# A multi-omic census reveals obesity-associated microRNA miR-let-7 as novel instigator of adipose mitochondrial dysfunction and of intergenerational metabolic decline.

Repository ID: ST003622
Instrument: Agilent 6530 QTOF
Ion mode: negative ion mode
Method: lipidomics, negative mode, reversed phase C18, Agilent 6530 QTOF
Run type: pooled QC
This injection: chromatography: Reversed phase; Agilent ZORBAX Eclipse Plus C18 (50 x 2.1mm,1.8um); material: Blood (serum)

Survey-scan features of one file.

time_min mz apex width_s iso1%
6.54 901.675 1.1e3 7 -
6.54 942.628 1.1e3 7 -
6.55 563.466 1.5e3 7 -
6.55 233.029 1.3e3 26 -
6.55 423.138 1.2e3 11 -
6.55 859.675 1.1e3 3 -
6.56 358.997 1.7e3 17 -
6.56 957.668 1.2e3 10 -
6.56 417.035 1.1e3 67 -
6.57 860.630 2.8e3 6 -
6.57 978.642 2.3e3 8 66
6.57 802.579 1.4e3 5 -
6.57 155.029 1.1e3 12 -
6.57 325.184 1.1e3 35 -
6.58 899.653 1.7e3 15 -
6.59 203.026 1.5e3 8 -
6.59 1173.688 1.3e3 7 -
6.59 431.184 1.1e3 5 -
6.60 171.097 1.5e3 19 -
6.60 101.020 1.5e3 8 -
6.60 591.462 1.1e3 5 -
6.61 581.430 2.3e3 6 38
6.61 1003.661 1.7e3 9 82
6.61 1085.667 1.5e3 7 76
6.61 1091.682 2.7e3 6 57
6.61 359.000 1.6e3 3 -
6.61 1167.667 1.4e3 6 57
6.61 1174.688 1.3e3 7 -
6.61 254.220 1.1e3 31 -
6.61 223.182 1.1e3 3 -
6.62 821.628 1.9e3 8 63
6.62 335.034 1.5e3 90 -
6.62 817.618 1.2e3 2 -
6.63 948.673 3.2e3 7 60
6.63 771.636 2.3e3 8 51
6.63 531.441 1.2e3 6 -
6.63 970.718 1.2e3 4 -
6.64 868.661 2.6e3 5 -
6.64 155.001 1.9e3 17 -
6.64 202.035 1.3e3 5 -
